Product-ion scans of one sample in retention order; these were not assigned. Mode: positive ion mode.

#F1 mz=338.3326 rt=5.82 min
83.053	95
93.039	97
95.057	94
109.074	132
111.053	113
114.065	132
121.075	207
135.094	213
139.088	70
256.250	999
257.257	149
296.323	79
303.292	93
338.331	230

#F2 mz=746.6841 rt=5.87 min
123.019	35
181.066	34
184.054	38
413.267	71
469.374	40
627.617	66
709.382	62
743.630	41
743.697	57
743.743	85
744.566	40
744.664	157
746.685	999

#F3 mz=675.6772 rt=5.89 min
97.072	34
111.089	73
128.082	37
135.093	49
149.111	67
177.144	36
184.151	36
303.293	141
304.299	61
321.305	222
322.310	63
338.332	999
339.336	230
340.338	42

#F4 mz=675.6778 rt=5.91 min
97.073	84
111.090	69
114.064	42
121.075	42
128.082	69
135.093	62
149.110	56
212.183	44
303.294	201
304.298	50
321.305	310
322.308	61
338.332	999
339.336	280

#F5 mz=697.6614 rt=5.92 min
311.285	999
312.287	225
313.294	23
360.317	160
361.317	70
430.357	23
613.594	87
614.598	42
694.512	29
694.647	47
695.626	55
697.653	166

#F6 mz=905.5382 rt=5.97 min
567.216	564
568.219	273
569.210	274
570.206	56
625.262	51
626.232	450
627.237	999
628.239	492
629.238	423
630.239	153
631.237	38
902.597	37
903.652	86
905.539	736

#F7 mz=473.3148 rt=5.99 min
105.044	43
184.870	44
249.054	230
250.057	50
305.119	601
306.120	76
361.185	999
362.187	278
417.250	195
418.254	93

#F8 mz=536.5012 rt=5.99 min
94.036	98
184.874	28
256.245	33
262.240	999
263.243	143
264.256	260
265.259	56
280.253	125
311.287	39
495.296	492
496.301	137
497.305	36
518.493	44
534.500	27

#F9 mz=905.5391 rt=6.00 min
300.048	52
355.064	69
567.215	492
568.216	185
569.210	191
570.213	82
626.228	304
627.237	999
628.237	538
629.235	368
630.240	129
903.588	67
903.737	52
905.536	799

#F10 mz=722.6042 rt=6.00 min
104.036	67
105.041	128
184.053	19
385.182	21
537.484	20
599.580	37
600.530	84
600.584	47
601.532	26
719.574	20
719.654	148
720.583	48
720.669	126
722.603	999

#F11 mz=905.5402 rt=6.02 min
355.058	37
567.215	577
568.217	144
569.215	194
570.208	69
625.267	49
626.228	287
627.238	999
628.236	376
629.237	356
630.241	92
901.765	28
902.831	33
905.539	786

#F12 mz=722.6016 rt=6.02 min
104.034	54
105.042	146
124.061	27
537.488	25
599.574	75
600.520	52
600.573	31
601.523	31
685.440	24
719.651	135
719.703	67
720.601	51
720.652	89
722.602	999

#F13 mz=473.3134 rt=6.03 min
184.870	39
249.056	343
305.120	639
306.122	98
361.185	999
362.186	299
363.187	74
417.249	253
418.255	98

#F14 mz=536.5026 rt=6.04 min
79.023	42
81.039	35
94.036	71
95.039	36
96.052	57
119.058	62
122.072	41
262.238	999
263.240	138
264.254	225
280.250	230
284.281	40
495.296	178
496.301	97

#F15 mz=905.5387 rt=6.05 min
355.056	83
429.082	33
567.216	690
568.220	219
569.213	152
570.215	108
591.269	54
626.229	363
627.235	999
628.236	488
629.235	261
630.250	87
902.707	36
905.537	787

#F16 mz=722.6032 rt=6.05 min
64.944	17
104.033	93
105.042	123
181.060	25
224.150	22
339.314	21
599.579	45
600.532	50
602.529	32
718.656	17
719.655	105
720.551	21
720.676	117
722.600	999

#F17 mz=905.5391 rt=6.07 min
355.064	41
567.215	650
568.215	207
569.212	310
570.217	108
625.269	41
626.229	396
627.237	999
628.235	501
629.235	356
630.235	102
902.710	32
903.677	43
905.539	870

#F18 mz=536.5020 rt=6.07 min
80.018	35
94.036	213
95.055	43
96.056	40
105.042	45
197.062	41
245.208	36
262.240	999
263.242	132
264.254	147
280.252	146
281.255	72
282.266	58
518.492	53

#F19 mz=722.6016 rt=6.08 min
104.032	71
105.042	182
123.016	20
149.109	20
364.391	18
599.572	58
600.524	26
600.583	42
602.523	30
603.525	19
719.659	160
720.587	45
720.665	149
722.603	999

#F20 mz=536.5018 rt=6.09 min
93.042	30
94.036	93
95.056	42
122.071	33
133.078	38
184.867	35
262.240	999
263.243	236
264.253	267
265.258	87
280.252	153
281.254	33
282.270	53
518.487	32

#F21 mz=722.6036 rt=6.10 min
104.034	48
105.042	91
456.338	20
599.584	40
600.531	64
600.585	29
601.523	27
602.539	27
685.430	18
719.584	41
719.661	140
720.586	57
720.664	110
722.602	999

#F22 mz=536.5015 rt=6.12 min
94.035	87
95.055	46
105.043	39
119.060	42
256.247	34
262.239	999
263.245	136
264.256	227
265.261	36
280.251	216
281.256	70
282.263	54
518.491	48
519.497	35

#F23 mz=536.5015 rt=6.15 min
91.024	61
94.036	100
105.042	68
119.058	36
121.073	43
237.090	33
262.239	999
263.243	179
264.255	266
265.260	63
280.251	181
282.266	44
518.495	53
519.492	36

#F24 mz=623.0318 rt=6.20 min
289.931	58
331.945	95
351.951	70
393.963	184
413.971	128
415.966	118
455.983	171
457.979	48
475.990	187
477.985	341
540.004	848
541.006	102
558.015	259
623.031	999

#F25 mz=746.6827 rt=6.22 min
109.074	36
124.062	43
224.147	31
380.385	47
558.011	40
627.604	63
628.612	28
709.384	146
710.391	39
743.665	58
743.755	98
744.668	195
744.729	50
746.685	999

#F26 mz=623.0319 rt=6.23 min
289.932	58
331.944	106
351.952	78
393.964	187
413.972	125
415.966	114
455.983	168
457.979	61
475.991	197
477.986	335
540.004	871
541.006	97
558.016	262
623.032	999

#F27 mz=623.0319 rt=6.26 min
289.933	56
331.945	94
351.952	72
393.964	180
413.971	119
415.967	108
455.983	149
457.980	52
475.990	169
477.985	287
540.004	789
541.007	103
558.015	247
623.031	999

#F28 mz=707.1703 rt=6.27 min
223.048	58
225.027	54
286.995	58
299.049	54
355.061	85
356.060	126
357.061	148
358.060	53
360.020	66
361.017	98
585.555	72
704.639	227
705.643	191
707.169	999

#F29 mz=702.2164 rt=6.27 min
223.048	363
225.027	149
284.998	344
299.051	338
300.049	133
355.061	999
356.063	340
359.019	385
371.095	266
429.084	246
613.592	184
698.683	467
699.685	440
700.693	320

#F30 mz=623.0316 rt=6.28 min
289.932	55
331.944	102
351.952	67
393.964	195
413.972	124
415.967	111
455.984	153
457.978	56
475.990	191
477.986	327
540.004	867
541.007	96
558.017	278
623.032	999

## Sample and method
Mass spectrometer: impact HD
Run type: blank
Study: Moorena bouillonii extracts
